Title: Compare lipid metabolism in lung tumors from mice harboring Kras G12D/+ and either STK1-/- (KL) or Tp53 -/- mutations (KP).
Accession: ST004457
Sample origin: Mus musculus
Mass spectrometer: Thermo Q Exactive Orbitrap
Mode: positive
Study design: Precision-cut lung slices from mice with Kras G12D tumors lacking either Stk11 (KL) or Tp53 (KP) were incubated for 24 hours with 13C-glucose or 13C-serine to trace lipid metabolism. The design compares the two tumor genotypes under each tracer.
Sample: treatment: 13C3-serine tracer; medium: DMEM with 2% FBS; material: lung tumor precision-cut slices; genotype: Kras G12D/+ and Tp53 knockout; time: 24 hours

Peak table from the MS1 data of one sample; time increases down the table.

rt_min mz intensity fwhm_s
14.44 1315.203 2.8e6 11
14.44 791.695 1.5e6 13
14.44 601.518 1.1e6 10
14.44 861.741 1.0e6 9
14.44 822.672 8.8e5 6
14.44 608.560 7.4e5 20
14.44 1344.249 6.6e5 6
14.44 1051.905 6.5e5 18
14.45 878.653 1.2e6 8
14.45 921.714 7.7e5 12
14.46 888.783 2.6e6 21
14.46 1049.898 2.4e6 19
14.46 845.662 2.0e6 10
14.46 904.768 6.3e5 8
14.47 902.759 2.1e6 18
14.47 854.699 1.0e6 12
14.47 1322.265 8.2e5 6
14.47 1320.159 6.5e5 10
14.48 677.653 1.8e6 7
14.48 861.637 7.8e5 10
14.49 670.576 6.2e6 7
14.49 697.629 3.8e6 7
14.49 653.549 1.6e6 12
14.49 712.600 9.0e5 7
14.50 839.697 4.9e6 9
14.50 903.763 1.7e6 11
14.50 687.547 7.6e5 17
14.50 918.694 7.0e6 9
14.50 608.624 8.3e5 6
14.51 696.626 6.9e6 7
14.51 646.611 1.3e6 7
14.51 889.787 9.5e5 21
14.51 678.618 9.2e5 16
14.52 690.603 6.3e6 6
14.52 887.780 4.6e6 23
14.52 645.543 2.8e6 8
14.52 623.560 1.3e6 8
14.52 847.292 9.9e5 6
14.52 848.290 9.5e5 6
14.52 674.581 6.9e5 10
